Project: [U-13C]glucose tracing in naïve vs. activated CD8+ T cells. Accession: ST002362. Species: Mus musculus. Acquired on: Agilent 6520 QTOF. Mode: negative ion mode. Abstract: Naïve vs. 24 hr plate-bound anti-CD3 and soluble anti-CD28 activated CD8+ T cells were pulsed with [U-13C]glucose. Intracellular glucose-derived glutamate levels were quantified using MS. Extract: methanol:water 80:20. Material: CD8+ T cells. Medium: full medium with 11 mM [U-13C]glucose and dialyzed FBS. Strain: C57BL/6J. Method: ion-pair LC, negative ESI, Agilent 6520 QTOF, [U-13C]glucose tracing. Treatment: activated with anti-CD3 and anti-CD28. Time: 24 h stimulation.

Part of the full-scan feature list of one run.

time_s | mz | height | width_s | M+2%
17 | 187.046 | 1.5e3 | 33 | -
17 | 437.017 | 1.3e3 | 11 | -
17 | 357.010 | 1.4e3 | 2 | -
17 | 419.017 | 1.3e3 | 14 | -
17 | 281.007 | 1.3e3 | 3 | -
18 | 327.002 | 1.3e3 | 6 | -
18 | 257.000 | 1.2e3 | 14 | -
18 | 241.009 | 1.7e3 | 8 | -
18 | 359.005 | 1.4e3 | 15 | -
18 | 357.006 | 1.3e3 | 2 | -
18 | 278.996 | 1.3e3 | 4 | -
18 | 337.011 | 1.2e3 | 3 | -
19 | 301.008 | 1.3e3 | 9 | -
19 | 351.009 | 1.3e3 | 5 | -
19 | 321.009 | 1.2e3 | 5 | -
19 | 287.008 | 1.2e3 | 8 | -
19 | 381.009 | 1.2e3 | 6 | -
20 | 343.004 | 1.5e3 | 2 | -
20 | 162.990 | 1.3e3 | 2 | -
20 | 180.986 | 1.5e3 | 6 | -
20 | 268.998 | 1.3e3 | 2 | -
20 | 375.010 | 1.2e3 | 3 | -
20 | 387.013 | 1.3e3 | 4 | -
21 | 391.007 | 1.3e3 | 12 | -
21 | 437.012 | 1.2e3 | 1 | -
21 | 263.002 | 1.2e3 | 9 | -
21 | 323.009 | 1.8e3 | 4 | -
22 | 247.003 | 1.3e3 | 6 | -
22 | 162.993 | 1.3e3 | 2 | -
22 | 395.007 | 1.3e3 | 6 | -
22 | 331.002 | 1.2e3 | 5 | -
22 | 373.008 | 1.7e3 | 5 | -
23 | 327.002 | 1.4e3 | 4 | -
23 | 419.016 | 1.4e3 | 8 | -
23 | 421.014 | 1.2e3 | 19 | -
23 | 385.006 | 1.2e3 | 5 | -
23 | 319.004 | 1.4e3 | 11 | -
24 | 361.000 | 1.6e3 | 3 | -
24 | 333.009 | 1.2e3 | 15 | -
24 | 369.012 | 1.2e3 | 8 | -
24 | 321.009 | 1.4e3 | 13 | -
25 | 385.010 | 1.2e3 | 9 | -
25 | 191.008 | 1.3e3 | 2 | -
25 | 230.999 | 1.3e3 | 10 | -
26 | 357.009 | 1.4e3 | 12 | -
26 | 405.011 | 1.2e3 | 2 | -
26 | 225.001 | 1.4e3 | 15 | -
27 | 244.995 | 2.0e3 | 12 | -
27 | 276.999 | 1.9e3 | 23 | -
27 | 361.005 | 1.4e3 | 2 | -
27 | 367.010 | 1.2e3 | 5 | -
27 | 273.011 | 1.3e3 | 2 | -
27 | 180.989 | 1.5e3 | 7 | -
27 | 327.000 | 1.3e3 | 1 | -
28 | 387.018 | 1.3e3 | 5 | -
28 | 383.014 | 1.2e3 | 14 | -
28 | 287.007 | 1.2e3 | 3 | -
28 | 323.012 | 1.8e3 | 9 | -
28 | 343.007 | 1.7e3 | 17 | -
28 | 274.998 | 1.2e3 | 14 | -
28 | 241.009 | 1.8e3 | 7 | -
28 | 247.003 | 1.3e3 | 2 | -
28 | 241.007 | 1.7e3 | 3 | -
29 | 162.992 | 1.2e3 | 7 | -
29 | 301.005 | 1.3e3 | 7 | -
30 | 375.008 | 1.4e3 | 27 | -
30 | 278.996 | 1.3e3 | 8 | -
30 | 305.013 | 1.3e3 | 10 | -
30 | 419.017 | 1.2e3 | 17 | -
30 | 317.004 | 1.3e3 | 8 | -
30 | 457.015 | 1.3e3 | 22 | -
30 | 287.004 | 1.3e3 | 2 | -
30 | 267.003 | 1.2e3 | 2 | -
30 | 339.009 | 1.5e3 | 30 | -
31 | 226.990 | 4.1e3 | 36 | -
31 | 273.016 | 1.4e3 | 12 | -
31 | 281.003 | 1.3e3 | 7 | -
31 | 335.003 | 1.2e3 | 3 | -
31 | 301.009 | 1.4e3 | 5 | -
31 | 405.016 | 1.4e3 | 21 | -
31 | 391.005 | 1.5e3 | 4 | -
32 | 244.996 | 2.3e3 | 23 | -
32 | 218.993 | 1.5e3 | 23 | -
32 | 319.002 | 1.3e3 | 2 | -
32 | 327.003 | 1.3e3 | 6 | -
32 | 247.001 | 1.3e3 | 5 | -
32 | 393.008 | 1.3e3 | 16 | -
32 | 373.010 | 1.7e3 | 23 | -
33 | 357.006 | 1.4e3 | 2 | -
33 | 251.001 | 1.3e3 | 4 | -
33 | 307.002 | 1.2e3 | 3 | -
33 | 223.009 | 1.2e3 | 18 | -
33 | 241.008 | 1.7e3 | 2 | -
33 | 359.001 | 1.2e3 | 2 | -
34 | 337.012 | 1.3e3 | 17 | -
34 | 230.996 | 1.3e3 | 3 | -
34 | 455.015 | 1.3e3 | 61 | -
34 | 309.004 | 1.9e3 | 31 | -
34 | 269.000 | 1.7e3 | 26 | -
34 | 333.010 | 1.3e3 | 14 | -
34 | 162.991 | 1.6e3 | 8 | -
34 | 317.006 | 1.2e3 | 9 | -
35 | 361.004 | 1.7e3 | 15 | -
35 | 180.990 | 1.4e3 | 5 | -
35 | 359.006 | 1.4e3 | 7 | -
35 | 379.006 | 1.4e3 | 17 | -
35 | 431.016 | 1.3e3 | 4 | -
37 | 253.003 | 1.3e3 | 4 | -
37 | 355.012 | 1.8e3 | 10 | -
37 | 325.003 | 1.4e3 | 6 | -
37 | 439.016 | 1.3e3 | 22 | -
37 | 247.002 | 1.3e3 | 5 | -
37 | 257.001 | 1.2e3 | 8 | -
38 | 357.006 | 1.3e3 | 5 | -
38 | 321.008 | 1.3e3 | 10 | -
38 | 323.011 | 1.6e3 | 19 | -
38 | 351.010 | 1.4e3 | 12 | -
38 | 301.007 | 1.4e3 | 3 | -
38 | 273.017 | 1.4e3 | 10 | -
40 | 264.997 | 1.6e3 | 13 | -
40 | 357.011 | 1.3e3 | 9 | -
40 | 162.994 | 1.3e3 | 2 | -
40 | 231.000 | 1.2e3 | 12 | -
41 | 339.006 | 1.5e3 | 2 | -
41 | 391.008 | 1.3e3 | 25 | -
41 | 417.016 | 1.3e3 | 18 | -
42 | 405.014 | 1.3e3 | 6 | -
42 | 199.804 | 1.3e3 | 2 | -
42 | 393.009 | 1.3e3 | 4 | -
43 | 341.007 | 1.8e3 | 33 | -
43 | 343.008 | 1.8e3 | 6 | -
43 | 325.007 | 1.4e3 | 7 | -
43 | 187.048 | 1.3e3 | 4 | -
43 | 337.010 | 1.2e3 | 4 | -
43 | 162.993 | 1.5e3 | 2 | -
43 | 305.013 | 1.2e3 | 2 | -
44 | 359.007 | 1.2e3 | 10 | -
44 | 276.998 | 1.8e3 | 10 | -
44 | 291.012 | 1.5e3 | 3 | -
44 | 187.045 | 1.6e3 | 2 | -
45 | 182.991 | 3.0e3 | 25 | -
45 | 341.010 | 1.4e3 | 4 | -
46 | 291.009 | 1.9e3 | 13 | -
46 | 307.006 | 1.4e3 | 14 | -
46 | 264.997 | 1.6e3 | 3 | -
46 | 337.016 | 1.3e3 | 7 | -
46 | 309.004 | 1.7e3 | 10 | -
46 | 355.013 | 1.5e3 | 25 | -
46 | 180.989 | 1.4e3 | 5 | -
46 | 273.018 | 1.3e3 | 6 | -
47 | 311.173 | 3.7e3 | 39 | -
47 | 361.004 | 1.7e3 | 11 | -
47 | 218.995 | 1.2e3 | 7 | -
47 | 437.018 | 1.2e3 | 24 | -
47 | 241.009 | 1.9e3 | 14 | -
48 | 325.189 | 3.8e3 | 38 | -
48 | 209.005 | 1.4e3 | 19 | -
48 | 341.008 | 1.4e3 | 13 | -
48 | 357.008 | 1.3e3 | 7 | -
49 | 375.010 | 1.2e3 | 11 | -
50 | 405.016 | 1.2e3 | 13 | -
50 | 387.019 | 1.2e3 | 3 | -
50 | 269.002 | 1.4e3 | 10 | -
50 | 339.205 | 2.3e3 | 38 | -
50 | 291.009 | 1.5e3 | 17 | -
51 | 247.004 | 1.3e3 | 4 | -
51 | 180.988 | 1.6e3 | 3 | -
52 | 343.009 | 1.6e3 | 7 | -
52 | 259.007 | 1.4e3 | 3 | -
52 | 231.000 | 1.4e3 | 10 | -
52 | 373.011 | 1.2e3 | 3 | -
53 | 319.006 | 1.3e3 | 5 | -
53 | 180.990 | 1.3e3 | 5 | -
53 | 273.015 | 1.3e3 | 2 | -
53 | 373.007 | 1.3e3 | 6 | -
53 | 244.997 | 1.8e3 | 5 | -
54 | 419.019 | 1.3e3 | 6 | -
55 | 323.011 | 1.2e3 | 8 | -
56 | 357.013 | 1.2e3 | 2 | -
56 | 268.999 | 1.2e3 | 2 | -
58 | 297.155 | 1.2e3 | 25 | -
58 | 281.002 | 1.2e3 | 5 | -
61 | 375.014 | 1.2e3 | 4 | -
62 | 373.011 | 1.4e3 | 6 | -
62 | 241.011 | 1.3e3 | 1 | -
62 | 405.012 | 1.2e3 | 7 | -
62 | 247.003 | 1.2e3 | 6 | -
62 | 117.019 | 1.2e3 | 23 | -
62 | 218.992 | 1.2e3 | 3 | -
62 | 393.008 | 1.2e3 | 10 | -
63 | 194.993 | 2.1e3 | 5 | -
63 | 187.047 | 1.6e3 | 26 | -
64 | 275.171 | 1.3e3 | 16 | -
65 | 69.998 | 1.8e3 | 45 | -
65 | 361.004 | 1.6e3 | 19 | -
66 | 393.007 | 1.3e3 | 5 | -
66 | 241.009 | 1.2e3 | 5 | -
67 | 323.009 | 1.4e3 | 6 | -
67 | 341.006 | 1.4e3 | 7 | -
67 | 361.006 | 1.3e3 | 2 | -
67 | 323.006 | 1.2e3 | 3 | -
68 | 339.007 | 1.3e3 | 7 | -
68 | 170.945 | 2.3e3 | 15 | -
68 | 319.009 | 1.2e3 | 4 | -
70 | 393.007 | 1.4e3 | 3 | -
71 | 323.013 | 1.4e3 | 5 | -
71 | 296.989 | 3.9e3 | 59 | -
71 | 455.012 | 1.4e3 | 5 | -
71 | 264.997 | 1.4e3 | 12 | -
72 | 134.868 | 1.7e3 | 1 | -
72 | 132.867 | 2.2e3 | 1 | -
73 | 241.008 | 1.2e3 | 6 | -
74 | 176.999 | 1.5e3 | 5 | -
74 | 405.015 | 1.4e3 | 11 | -
74 | 268.999 | 1.4e3 | 5 | -
75 | 331.000 | 1.5e3 | 1 | -
75 | 379.009 | 1.3e3 | 2 | -
75 | 275.171 | 1.4e3 | 7 | -
76 | 355.016 | 1.8e3 | 4 | -
76 | 345.008 | 1.3e3 | 2 | -
76 | 329.006 | 1.2e3 | 6 | -
76 | 457.016 | 1.3e3 | 10 | -
76 | 409.011 | 1.2e3 | 9 | -
76 | 415.020 | 1.2e3 | 3 | -
76 | 369.015 | 1.2e3 | 7 | -
76 | 341.006 | 1.7e3 | 16 | -
76 | 241.011 | 1.7e3 | 9 | -
76 | 339.007 | 1.5e3 | 10 | -
76 | 281.002 | 1.2e3 | 4 | -
76 | 303.005 | 1.2e3 | 9 | -
77 | 177.000 | 1.4e3 | 6 | -
77 | 399.021 | 1.2e3 | 4 | -
77 | 487.020 | 1.2e3 | 8 | -
77 | 439.020 | 1.2e3 | 3 | -
77 | 165.039 | 1.2e3 | 7 | -
77 | 453.017 | 1.4e3 | 14 | -
77 | 471.017 | 1.2e3 | 8 | -
77 | 245.000 | 1.2e3 | 16 | -
77 | 269.003 | 1.2e3 | 3 | -
77 | 451.015 | 1.2e3 | 9 | -
77 | 331.002 | 1.3e3 | 5 | -
77 | 517.021 | 1.2e3 | 16 | -
77 | 393.009 | 1.7e3 | 6 | -
77 | 325.006 | 1.4e3 | 4 | -
77 | 331.008 | 1.3e3 | 2 | -
77 | 285.002 | 1.2e3 | 7 | -
78 | 323.009 | 2.0e3 | 7 | -
78 | 259.004 | 1.9e3 | 11 | -
78 | 307.006 | 1.4e3 | 7 | -
78 | 419.020 | 1.6e3 | 11 | -
78 | 345.005 | 1.2e3 | 2 | -
78 | 305.015 | 1.5e3 | 9 | -
78 | 321.011 | 1.4e3 | 12 | -
78 | 373.010 | 2.0e3 | 11 | -
78 | 381.013 | 1.2e3 | 4 | -
79 | 226.986 | 3.9e3 | 20 | -
79 | 437.016 | 1.6e3 | 16 | -
79 | 405.010 | 1.5e3 | 3 | -
79 | 301.007 | 1.3e3 | 6 | -
79 | 401.017 | 1.5e3 | 17 | -
80 | 182.991 | 2.8e3 | 31 | -
80 | 395.009 | 1.3e3 | 8 | -
80 | 411.007 | 1.3e3 | 8 | -
80 | 278.992 | 1.2e3 | 4 | -
80 | 467.018 | 1.2e3 | 14 | -
81 | 343.008 | 2.1e3 | 24 | -
81 | 417.014 | 1.5e3 | 24 | -
81 | 473.014 | 1.2e3 | 13 | -
81 | 325.009 | 1.4e3 | 7 | -
82 | 296.988 | 4.9e3 | 11 | -
82 | 393.007 | 1.8e3 | 9 | -
82 | 291.008 | 1.8e3 | 17 | -
82 | 383.016 | 1.3e3 | 10 | -
82 | 241.009 | 1.8e3 | 9 | -
82 | 264.998 | 1.7e3 | 8 | -
82 | 357.007 | 1.6e3 | 17 | -
82 | 439.015 | 1.5e3 | 11 | -
82 | 407.008 | 1.3e3 | 11 | -
82 | 363.007 | 1.3e3 | 12 | -
82 | 401.012 | 1.3e3 | 2 | -
82 | 399.007 | 1.2e3 | 2 | -
82 | 331.000 | 1.6e3 | 8 | -
82 | 375.005 | 1.6e3 | 2 | -
82 | 319.001 | 1.7e3 | 6 | -
82 | 397.010 | 1.4e3 | 8 | -
82 | 287.001 | 1.4e3 | 4 | -
82 | 487.018 | 1.3e3 | 10 | -
82 | 371.011 | 1.3e3 | 9 | -
82 | 231.000 | 1.2e3 | 4 | -
82 | 289.010 | 1.2e3 | 2 | -
82 | 389.008 | 1.2e3 | 9 | -
82 | 351.007 | 1.8e3 | 16 | -
82 | 395.005 | 1.7e3 | 2 | -
82 | 259.006 | 1.5e3 | 4 | -
82 | 307.005 | 1.4e3 | 3 | -
82 | 413.010 | 1.3e3 | 5 | -
82 | 415.014 | 1.3e3 | 7 | -
82 | 443.016 | 1.2e3 | 7 | -
83 | 409.008 | 1.2e3 | 5 | -
83 | 301.008 | 1.3e3 | 3 | -
83 | 327.003 | 1.3e3 | 3 | -
83 | 317.004 | 1.2e3 | 10 | -
83 | 294.999 | 1.3e3 | 2 | -
83 | 268.999 | 2.0e3 | 7 | -
83 | 381.004 | 1.4e3 | 7 | -
83 | 413.004 | 1.4e3 | 2 | -
83 | 307.002 | 1.3e3 | 2 | -
84 | 346.998 | 1.2e3 | 3 | -
84 | 268.995 | 2.4e3 | 5 | -
84 | 351.000 | 1.7e3 | 1 | -
85 | 180.981 | 1.3e3 | 4 | -
85 | 373.007 | 1.9e3 | 5 | -
85 | 333.006 | 1.5e3 | 8 | -
85 | 323.010 | 1.7e3 | 9 | -
85 | 343.006 | 1.8e3 | 5 | -
85 | 339.008 | 1.5e3 | 8 | -
85 | 327.007 | 1.3e3 | 2 | -
86 | 359.006 | 1.5e3 | 7 | -
86 | 309.005 | 1.5e3 | 14 | -
86 | 387.017 | 1.4e3 | 14 | -
86 | 349.004 | 1.4e3 | 9 | -
86 | 277.000 | 1.4e3 | 10 | -
86 | 499.018 | 1.3e3 | 4 | -
86 | 301.001 | 1.7e3 | 7 | -
86 | 457.011 | 1.4e3 | 7 | -
86 | 345.004 | 1.3e3 | 8 | -
86 | 281.001 | 1.2e3 | 5 | -
86 | 226.987 | 3.1e3 | 5 | -
86 | 345.001 | 1.5e3 | 2 | -
86 | 399.014 | 1.4e3 | 5 | -
86 | 355.013 | 2.1e3 | 13 | -
86 | 437.015 | 1.7e3 | 4 | -
86 | 469.018 | 1.6e3 | 8 | -
86 | 419.016 | 1.5e3 | 8 | -
86 | 395.003 | 1.5e3 | 3 | -
86 | 209.005 | 1.4e3 | 13 | -
86 | 401.012 | 1.4e3 | 7 | -
86 | 369.007 | 1.4e3 | 9 | -
86 | 433.015 | 1.4e3 | 8 | -
86 | 287.003 | 1.4e3 | 2 | -
86 | 333.009 | 1.4e3 | 3 | -
86 | 247.001 | 1.3e3 | 20 | -
86 | 403.014 | 1.3e3 | 13 | -
86 | 371.015 | 1.2e3 | 6 | -
86 | 307.002 | 1.2e3 | 1 | -
86 | 274.996 | 1.2e3 | 6 | -
87 | 373.012 | 1.8e3 | 3 | -
87 | 195.811 | 1.7e3 | 4 | -
87 | 405.014 | 1.7e3 | 11 | -
87 | 197.808 | 1.6e3 | 3 | -
87 | 417.014 | 1.5e3 | 3 | -
87 | 489.016 | 1.5e3 | 13 | -
87 | 473.008 | 1.4e3 | 6 | -
87 | 451.017 | 1.4e3 | 3 | -
87 | 377.007 | 1.4e3 | 10 | -
87 | 389.011 | 1.4e3 | 5 | -
87 | 453.013 | 1.4e3 | 8 | -
87 | 321.007 | 1.4e3 | 6 | -
87 | 427.018 | 1.3e3 | 4 | -
87 | 475.010 | 1.3e3 | 6 | -
87 | 385.009 | 1.3e3 | 8 | -
87 | 327.003 | 1.2e3 | 3 | -
87 | 244.999 | 1.2e3 | 5 | -
87 | 236.988 | 1.6e3 | 2 | -
87 | 265.001 | 1.6e3 | 1 | -
87 | 435.014 | 1.5e3 | 17 | -
87 | 325.004 | 1.5e3 | 8 | -
87 | 391.012 | 1.4e3 | 2 | -
87 | 415.013 | 1.4e3 | 4 | -
87 | 278.993 | 1.4e3 | 2 | -
87 | 421.013 | 1.3e3 | 9 | -
87 | 335.004 | 1.3e3 | 4 | -
87 | 395.009 | 1.3e3 | 7 | -
87 | 465.017 | 1.3e3 | 8 | -
87 | 445.013 | 1.3e3 | 10 | -
87 | 286.999 | 1.2e3 | 2 | -
87 | 471.020 | 1.2e3 | 4 | -
87 | 361.003 | 2.7e3 | 9 | -
87 | 455.013 | 1.7e3 | 10 | -
87 | 423.011 | 1.7e3 | 15 | -
87 | 301.006 | 1.6e3 | 3 | -
87 | 379.004 | 1.5e3 | 2 | -
87 | 411.006 | 1.4e3 | 8 | -
87 | 501.020 | 1.3e3 | 7 | -
87 | 505.016 | 1.3e3 | 9 | -
87 | 431.015 | 1.3e3 | 3 | -
87 | 425.011 | 1.3e3 | 11 | -
87 | 409.009 | 1.3e3 | 3 | -
87 | 495.014 | 1.2e3 | 3 | -
87 | 285.005 | 1.2e3 | 3 | -
87 | 507.017 | 1.2e3 | 15 | -
87 | 346.182 | 4.6e3 | 2 | -
87 | 391.007 | 1.9e3 | 20 | -
87 | 218.993 | 1.6e3 | 7 | -
87 | 413.012 | 1.5e3 | 4 | -
87 | 251.000 | 1.5e3 | 9 | -
87 | 473.016 | 1.4e3 | 1 | -
87 | 441.009 | 1.4e3 | 10 | -
87 | 459.016 | 1.2e3 | 4 | -
88 | 363.009 | 1.6e3 | 3 | -
